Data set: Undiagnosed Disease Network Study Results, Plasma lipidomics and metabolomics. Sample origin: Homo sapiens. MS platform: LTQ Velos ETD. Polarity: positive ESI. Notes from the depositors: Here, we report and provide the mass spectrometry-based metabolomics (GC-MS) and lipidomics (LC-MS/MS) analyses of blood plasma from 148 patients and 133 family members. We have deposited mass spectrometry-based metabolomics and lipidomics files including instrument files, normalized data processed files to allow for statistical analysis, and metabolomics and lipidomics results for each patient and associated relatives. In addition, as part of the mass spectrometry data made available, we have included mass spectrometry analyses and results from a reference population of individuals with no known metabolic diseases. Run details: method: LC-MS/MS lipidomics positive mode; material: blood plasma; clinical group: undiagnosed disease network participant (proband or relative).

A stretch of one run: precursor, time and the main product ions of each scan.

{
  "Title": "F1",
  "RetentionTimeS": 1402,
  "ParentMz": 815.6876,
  "peaks": [[184.0544, 100], [185.0309, 24], [186.0584, 12], [797.7174, 28]]
}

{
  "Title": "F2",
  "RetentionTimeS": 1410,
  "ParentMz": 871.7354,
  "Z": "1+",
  "peaks": [[184.0732, 100], [185.0769, 27], [186.0772, 12], [222.1683, 6], [268.1303, 6], [346.3317, 5], [406.2133, 5], [495.4157, 6], [534.3434, 5], [688.6257, 10]]
}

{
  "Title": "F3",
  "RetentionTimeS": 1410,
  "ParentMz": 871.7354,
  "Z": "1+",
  "peaks": [[184.1086, 8], [185.0201, 5], [688.5782, 7], [689.6622, 6], [787.6720, 11], [795.6249, 14], [811.6769, 10], [812.6826, 30], [813.5513, 100], [853.7845, 7]]
}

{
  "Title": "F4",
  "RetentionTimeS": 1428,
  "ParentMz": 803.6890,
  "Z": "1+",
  "peaks": [[184.0716, 100], [185.0709, 22], [186.0676, 5], [784.7568, 9], [785.7253, 16]]
}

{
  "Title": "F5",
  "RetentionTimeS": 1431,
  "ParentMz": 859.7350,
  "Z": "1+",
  "peaks": [[184.0734, 100], [276.7619, 5], [376.3931, 6], [377.3961, 7], [385.2747, 38], [386.2764, 37], [452.8801, 4], [474.3711, 12], [475.3737, 8], [488.0621, 6]]
}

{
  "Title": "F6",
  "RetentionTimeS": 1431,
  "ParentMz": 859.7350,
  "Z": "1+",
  "peaks": [[183.9915, 5], [385.2041, 20], [386.3313, 14], [474.3453, 95], [475.3455, 100], [799.6730, 5], [800.7175, 6], [829.9445, 5], [841.6938, 38], [859.7446, 8]]
}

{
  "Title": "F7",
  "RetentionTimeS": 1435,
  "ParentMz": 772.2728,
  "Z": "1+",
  "peaks": [[149.0449, 51], [184.0733, 11], [207.0324, 11], [221.0845, 100], [225.0430, 72], [239.0951, 41], [281.0510, 35], [295.1033, 23], [299.0616, 35], [355.0701, 10]]
}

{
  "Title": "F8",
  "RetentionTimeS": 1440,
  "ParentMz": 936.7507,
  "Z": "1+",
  "peaks": [[237.1967, 18], [355.0675, 5], [655.6495, 5], [824.8381, 12], [851.7332, 41], [854.8678, 17], [876.9130, 24], [877.6401, 5], [878.7559, 100], [879.6971, 11]]
}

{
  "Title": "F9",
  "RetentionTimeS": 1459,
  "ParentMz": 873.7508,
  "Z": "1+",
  "peaks": [[184.0329, 12], [185.0025, 7], [268.1445, 26], [594.2958, 9], [690.0849, 13], [789.6685, 24], [814.6608, 11], [815.6667, 100], [816.3342, 7], [855.6909, 9]]
}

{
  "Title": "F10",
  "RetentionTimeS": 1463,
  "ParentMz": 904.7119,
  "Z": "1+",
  "peaks": [[183.9919, 65], [592.4958, 4], [720.6567, 4], [721.7546, 8], [843.7695, 9], [844.6245, 100], [845.6373, 72], [904.7232, 4]]
}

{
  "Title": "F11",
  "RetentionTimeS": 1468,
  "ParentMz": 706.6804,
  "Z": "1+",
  "peaks": [[337.3518, 31], [433.3821, 29], [439.4401, 68], [521.5681, 30], [549.6346, 34], [579.6329, 34], [580.5076, 94], [630.6641, 45], [648.5990, 100], [689.7543, 28]]
}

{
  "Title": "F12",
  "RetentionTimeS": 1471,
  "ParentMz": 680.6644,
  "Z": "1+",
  "peaks": [[294.3211, 9], [383.2709, 9], [407.1530, 9], [495.4216, 9], [604.6609, 46], [622.5950, 100], [624.3209, 9], [644.7103, 9], [662.7042, 65], [663.6456, 11]]
}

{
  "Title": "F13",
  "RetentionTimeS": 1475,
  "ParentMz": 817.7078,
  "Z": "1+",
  "peaks": [[184.0643, 100], [185.0369, 9], [186.0373, 3], [561.4204, 5], [799.7056, 15]]
}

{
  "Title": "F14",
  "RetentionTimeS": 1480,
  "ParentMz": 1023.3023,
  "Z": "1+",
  "peaks": [[574.5070, 43], [654.5146, 43], [836.9255, 41], [849.6783, 41], [880.8477, 68], [903.9060, 59], [927.5998, 76], [963.7196, 100], [964.7600, 57], [965.7748, 70]]
}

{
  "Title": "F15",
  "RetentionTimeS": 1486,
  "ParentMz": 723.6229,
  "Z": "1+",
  "peaks": [[399.2291, 22], [404.2886, 100], [405.2579, 97], [426.3766, 21], [520.5908, 24], [599.5254, 76], [662.5153, 22], [663.5104, 60], [705.5303, 43], [706.5247, 59]]
}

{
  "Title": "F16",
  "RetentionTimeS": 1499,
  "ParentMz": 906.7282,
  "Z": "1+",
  "peaks": [[183.9752, 66], [620.5391, 6], [722.8015, 5], [723.6831, 9], [824.6937, 7], [838.7006, 5], [845.5150, 8], [846.6240, 100], [847.6210, 65], [871.7186, 4]]
}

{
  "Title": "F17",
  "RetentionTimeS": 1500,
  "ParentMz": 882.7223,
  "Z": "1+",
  "peaks": [[184.0312, 100], [185.0170, 14], [186.0553, 3], [599.5366, 3], [822.7967, 4], [823.6761, 5], [864.8354, 3], [882.7098, 67]]
}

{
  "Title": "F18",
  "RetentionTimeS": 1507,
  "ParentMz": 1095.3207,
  "peaks": [[402.3354, 46], [785.5670, 100], [813.6885, 77], [814.7054, 55], [904.7762, 28], [1010.7626, 35], [1035.8781, 29], [1037.1025, 41], [1075.0054, 28], [1077.3738, 33]]
}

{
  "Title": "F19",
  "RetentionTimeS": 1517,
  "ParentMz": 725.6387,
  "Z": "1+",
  "peaks": [[323.2005, 74], [341.1365, 45], [447.3478, 45], [465.3031, 27], [665.8451, 31], [666.5106, 100], [667.5121, 28], [671.6810, 22], [707.8433, 30], [723.6572, 23]]
}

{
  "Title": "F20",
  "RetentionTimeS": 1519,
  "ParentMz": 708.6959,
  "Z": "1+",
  "peaks": [[409.4857, 4], [435.4606, 5], [523.4734, 7], [551.6722, 8], [632.7206, 53], [649.5110, 4], [650.7442, 100], [653.0807, 4], [690.8825, 6], [691.6992, 6]]
}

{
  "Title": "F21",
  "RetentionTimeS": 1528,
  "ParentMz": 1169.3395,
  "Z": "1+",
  "peaks": [[723.3194, 89], [808.0798, 60], [829.8675, 74], [864.6787, 62], [1020.8716, 63], [1085.1722, 73], [1085.9082, 64], [1109.8778, 85], [1111.9878, 100], [1127.2516, 65]]
}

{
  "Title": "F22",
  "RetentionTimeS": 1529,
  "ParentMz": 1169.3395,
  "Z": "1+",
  "peaks": [[752.6878, 39], [835.8030, 60], [968.6327, 35], [1066.9456, 45], [1081.0807, 58], [1109.1035, 75], [1111.1195, 74], [1136.0385, 46], [1151.0364, 100], [1151.9114, 100]]
}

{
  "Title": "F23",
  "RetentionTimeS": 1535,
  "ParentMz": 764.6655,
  "peaks": [[467.4670, 31], [468.4783, 39], [469.4594, 33], [490.4536, 33], [491.4633, 34], [547.5223, 29], [575.5599, 25], [577.5652, 25], [729.7091, 34], [747.7253, 100]]
}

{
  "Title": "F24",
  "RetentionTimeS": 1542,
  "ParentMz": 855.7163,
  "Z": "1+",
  "peaks": [[146.9827, 33], [182.8825, 20], [183.8313, 20], [184.0731, 89], [210.1187, 22], [302.9923, 21], [383.9969, 23], [386.0741, 21], [650.6455, 29], [796.6257, 100]]
}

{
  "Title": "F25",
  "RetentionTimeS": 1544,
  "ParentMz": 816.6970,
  "peaks": [[517.4485, 4], [518.4578, 10], [519.4264, 14], [520.4479, 15], [521.4449, 14], [598.5179, 14], [599.4935, 22], [675.7026, 3], [781.6757, 9], [799.6619, 100]]
}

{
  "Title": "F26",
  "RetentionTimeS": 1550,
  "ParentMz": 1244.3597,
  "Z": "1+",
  "peaks": [[328.3622, 46], [895.8534, 61], [911.8350, 58], [957.0443, 43], [1013.2225, 56], [1158.2775, 90], [1160.8828, 77], [1208.8866, 36], [1227.2739, 88], [1228.2535, 100]]
}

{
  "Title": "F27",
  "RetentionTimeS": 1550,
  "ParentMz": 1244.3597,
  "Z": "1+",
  "peaks": [[578.5961, 23], [896.0372, 39], [896.9216, 25], [1162.0167, 32], [1180.7992, 33], [1184.2850, 30], [1184.9000, 29], [1203.0680, 23], [1226.1890, 100], [1227.1881, 53]]
}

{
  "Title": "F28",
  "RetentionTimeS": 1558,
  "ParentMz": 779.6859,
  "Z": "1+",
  "peaks": [[521.5688, 9], [522.5491, 10], [562.5803, 6], [655.7634, 17], [719.8335, 11], [721.6896, 14], [744.1181, 13], [744.7778, 100], [761.9779, 38], [762.6955, 55]]
}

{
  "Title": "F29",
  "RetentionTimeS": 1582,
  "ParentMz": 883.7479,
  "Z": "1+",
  "peaks": [[585.6387, 8], [599.5751, 5], [603.5217, 6], [627.5112, 8], [823.8005, 14], [825.7587, 5], [837.7405, 5], [865.6508, 14], [866.7154, 17], [883.7562, 100]]
}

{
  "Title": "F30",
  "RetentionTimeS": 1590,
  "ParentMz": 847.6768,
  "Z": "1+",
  "peaks": [[543.4269, 11], [565.4128, 5], [567.4290, 3], [569.4379, 5], [571.4637, 9], [591.4432, 11], [593.4497, 6], [619.4689, 10], [647.5164, 7], [847.6844, 100]]
}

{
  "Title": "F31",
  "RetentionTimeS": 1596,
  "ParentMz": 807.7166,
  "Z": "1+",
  "peaks": [[509.4823, 34], [510.5579, 53], [511.5978, 58], [523.5657, 34], [549.5733, 32], [749.7177, 56], [772.7403, 43], [789.7704, 68], [790.7296, 76], [807.7239, 100]]
}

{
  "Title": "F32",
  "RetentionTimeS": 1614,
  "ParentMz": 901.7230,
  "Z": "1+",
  "peaks": [[599.5544, 9], [601.5384, 5], [619.5150, 43], [620.5455, 7], [621.5223, 100], [622.5176, 16], [623.5150, 49], [624.5774, 7], [883.8089, 5]]
}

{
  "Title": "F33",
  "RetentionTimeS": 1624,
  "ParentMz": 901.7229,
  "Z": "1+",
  "peaks": [[571.4616, 2], [595.5014, 2], [597.4604, 10], [619.4511, 13], [621.4818, 9], [623.5104, 9], [625.4952, 2], [645.4750, 8], [647.5457, 6], [901.7316, 100]]
}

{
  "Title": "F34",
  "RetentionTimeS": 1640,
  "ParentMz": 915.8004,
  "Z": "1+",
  "peaks": [[585.6366, 26], [611.6017, 100], [612.5367, 75], [623.6583, 29], [633.6387, 63], [635.5424, 34], [645.6425, 74], [647.6540, 84], [659.5459, 44], [897.8694, 30]]
}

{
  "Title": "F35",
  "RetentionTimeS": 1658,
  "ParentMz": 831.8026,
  "peaks": [[523.5430, 11], [524.5357, 35], [525.5255, 33], [549.5384, 11], [570.6373, 24], [571.6107, 82], [572.5916, 100], [575.5199, 15], [603.6437, 9], [814.9016, 10]]
}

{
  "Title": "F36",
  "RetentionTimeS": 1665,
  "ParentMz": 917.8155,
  "peaks": [[575.5627, 57], [588.6944, 49], [613.5787, 88], [622.6599, 59], [635.6177, 71], [636.5079, 65], [647.4604, 46], [661.5878, 79], [693.6956, 49], [900.9532, 100]]
}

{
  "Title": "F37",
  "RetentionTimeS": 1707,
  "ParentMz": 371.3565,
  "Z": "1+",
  "peaks": [[162.1565, 42], [204.1442, 49], [244.1928, 100], [245.2375, 56], [258.2016, 51], [259.2464, 52], [260.2440, 64], [274.2463, 56], [288.2638, 57], [289.2629, 45]]
}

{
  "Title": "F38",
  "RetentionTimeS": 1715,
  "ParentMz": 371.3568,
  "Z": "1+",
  "peaks": [[162.1288, 50], [204.1683, 46], [234.2386, 55], [244.2233, 100], [245.2343, 62], [258.2468, 58], [259.2946, 57], [260.3123, 50], [288.2876, 54], [289.2776, 64]]
}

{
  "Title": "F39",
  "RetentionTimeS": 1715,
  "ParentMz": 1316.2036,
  "peaks": [[767.7894, 25], [918.6705, 45], [979.6675, 20], [1166.1628, 27], [1229.1351, 24], [1259.3881, 41], [1265.8958, 33], [1273.7378, 47], [1298.1161, 95], [1298.8483, 100]]
}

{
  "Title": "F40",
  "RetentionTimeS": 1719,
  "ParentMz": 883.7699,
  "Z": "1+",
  "peaks": [[577.4925, 3], [579.5582, 3], [599.5178, 26], [600.5029, 3], [601.5168, 22], [602.4896, 3], [605.5593, 3], [627.5314, 28], [628.5216, 4], [883.7802, 100]]
}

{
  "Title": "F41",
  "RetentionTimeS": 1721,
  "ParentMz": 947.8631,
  "peaks": [[579.7072, 63], [623.5332, 42], [647.8993, 83], [648.8026, 51], [663.7488, 41], [665.6401, 63], [669.6459, 40], [691.6049, 55], [887.7910, 100], [930.9520, 71]]
}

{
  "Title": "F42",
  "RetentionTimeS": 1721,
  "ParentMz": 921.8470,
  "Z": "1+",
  "peaks": [[579.6667, 35], [595.4802, 62], [622.6406, 100], [625.8053, 45], [637.6543, 82], [639.5878, 42], [640.6459, 37], [641.7545, 68], [903.1036, 37], [904.7570, 73]]
}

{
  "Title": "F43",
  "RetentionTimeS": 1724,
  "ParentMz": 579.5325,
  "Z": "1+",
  "peaks": [[123.0818, 3], [137.0691, 3], [165.1157, 3], [239.1749, 20], [240.1869, 3], [249.2105, 3], [265.2155, 6], [266.2208, 6], [267.2970, 13], [579.5284, 100]]
}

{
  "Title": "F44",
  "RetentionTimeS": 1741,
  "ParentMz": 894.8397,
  "peaks": [[565.5667, 15], [579.5642, 26], [592.5800, 32], [593.5927, 53], [594.5786, 34], [595.5909, 38], [606.6176, 27], [607.6080, 40], [621.6144, 31], [894.8380, 100]]
}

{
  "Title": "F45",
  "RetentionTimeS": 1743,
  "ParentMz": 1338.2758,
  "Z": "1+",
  "peaks": [[680.6965, 100], [1173.7137, 13], [1199.8494, 10], [1250.2496, 16], [1265.9865, 9], [1278.5463, 9], [1280.3854, 12], [1294.4541, 11], [1302.1975, 9], [1320.9524, 39]]
}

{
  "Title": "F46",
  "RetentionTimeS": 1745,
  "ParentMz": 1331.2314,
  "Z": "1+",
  "peaks": [[673.6620, 73], [674.2821, 17], [680.8386, 100], [1008.9511, 9], [1010.5769, 6], [1023.0600, 6], [1280.0065, 24], [1281.3585, 29], [1291.4971, 13], [1312.3058, 13]]
}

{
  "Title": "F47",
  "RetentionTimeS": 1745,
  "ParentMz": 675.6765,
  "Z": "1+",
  "peaks": [[305.2408, 67], [306.2446, 100], [307.3415, 34], [369.3535, 38], [370.3728, 5]]
}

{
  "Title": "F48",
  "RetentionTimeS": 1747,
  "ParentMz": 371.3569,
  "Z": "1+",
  "peaks": [[162.1375, 43], [216.2082, 44], [234.2475, 48], [244.2248, 100], [245.2403, 55], [258.2217, 60], [259.2383, 55], [260.2918, 57], [274.2513, 50], [288.3273, 59]]
}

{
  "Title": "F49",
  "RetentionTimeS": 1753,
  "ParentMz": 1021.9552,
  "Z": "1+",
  "peaks": [[369.2900, 94], [370.2793, 100], [371.2968, 38], [650.6380, 23], [651.6049, 22], [652.5576, 43], [653.5472, 55], [733.6893, 25], [738.7986, 29], [739.7280, 48]]
}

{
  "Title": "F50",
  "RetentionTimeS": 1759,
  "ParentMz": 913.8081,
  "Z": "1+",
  "peaks": [[599.5803, 7], [600.5690, 14], [601.5458, 7], [606.6212, 10], [627.6042, 45], [628.5867, 100], [629.5906, 44], [630.5801, 52], [631.5536, 9], [656.6234, 18]]
}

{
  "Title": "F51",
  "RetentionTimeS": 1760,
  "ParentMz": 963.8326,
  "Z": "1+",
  "peaks": [[597.4897, 3], [623.4866, 18], [624.4930, 4], [625.4797, 2], [681.5754, 17], [682.5844, 5], [683.6006, 16], [684.5750, 5], [707.5941, 4], [963.8419, 100]]
}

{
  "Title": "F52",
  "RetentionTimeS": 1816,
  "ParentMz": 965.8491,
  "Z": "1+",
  "peaks": [[597.4421, 13], [598.5323, 4], [625.5181, 6], [681.5605, 4], [683.6035, 5], [685.5844, 10], [686.6127, 4], [709.6166, 11], [710.5989, 5], [965.8425, 100]]
}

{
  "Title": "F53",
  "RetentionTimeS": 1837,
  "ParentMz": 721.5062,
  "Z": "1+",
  "peaks": [[597.5150, 14], [636.6627, 15], [637.3923, 10], [639.2801, 34], [640.1469, 13], [652.9499, 11], [661.7626, 12], [663.5624, 15], [703.5251, 14], [721.5055, 100]]
}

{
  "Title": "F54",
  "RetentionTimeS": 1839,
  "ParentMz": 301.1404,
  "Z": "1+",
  "peaks": [[133.9200, 43], [185.1822, 28], [197.2152, 70], [219.1751, 91], [245.1565, 100], [257.1112, 72], [257.7693, 42], [259.2726, 32], [283.2811, 96], [284.3294, 79]]
}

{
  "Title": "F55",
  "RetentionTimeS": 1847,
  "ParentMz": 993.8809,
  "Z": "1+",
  "peaks": [[603.4699, 1], [625.4850, 16], [627.5021, 1], [653.5247, 1], [683.5483, 1], [689.6013, 2], [709.7007, 2], [711.5896, 28], [737.6191, 1], [993.8723, 100]]
}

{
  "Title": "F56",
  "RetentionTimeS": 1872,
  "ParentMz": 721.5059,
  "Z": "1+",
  "peaks": [[397.3023, 55], [571.0680, 69], [597.5623, 49], [636.5209, 65], [639.2253, 95], [640.2285, 61], [661.7953, 87], [663.2435, 100], [703.6842, 97], [704.7719, 52]]
}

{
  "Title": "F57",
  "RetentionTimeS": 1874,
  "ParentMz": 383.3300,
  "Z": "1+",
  "peaks": [[157.1161, 9], [247.1283, 12], [295.0020, 8], [299.0560, 7], [301.1295, 100], [323.2225, 14], [325.1328, 13], [327.0538, 15], [365.2525, 66], [366.2474, 10]]
}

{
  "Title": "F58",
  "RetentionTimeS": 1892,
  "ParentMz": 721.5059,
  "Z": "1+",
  "peaks": [[397.3362, 42], [597.6853, 50], [636.1368, 89], [637.1047, 43], [639.3461, 67], [653.0256, 74], [654.1024, 100], [662.0447, 69], [663.2914, 58], [703.7159, 87]]
}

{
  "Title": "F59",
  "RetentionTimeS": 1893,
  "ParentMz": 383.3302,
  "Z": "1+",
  "peaks": [[157.1132, 8], [163.1472, 8], [239.2706, 7], [247.2389, 10], [301.2758, 100], [309.2328, 7], [323.2318, 11], [325.2119, 10], [327.1880, 13], [365.2486, 63]]
}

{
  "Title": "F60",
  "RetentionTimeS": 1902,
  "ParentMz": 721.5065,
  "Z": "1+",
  "peaks": [[577.7915, 28], [597.6058, 45], [636.3750, 52], [638.9178, 64], [639.8868, 76], [654.1859, 59], [661.6443, 72], [663.4808, 75], [703.3919, 100], [704.7130, 33]]
}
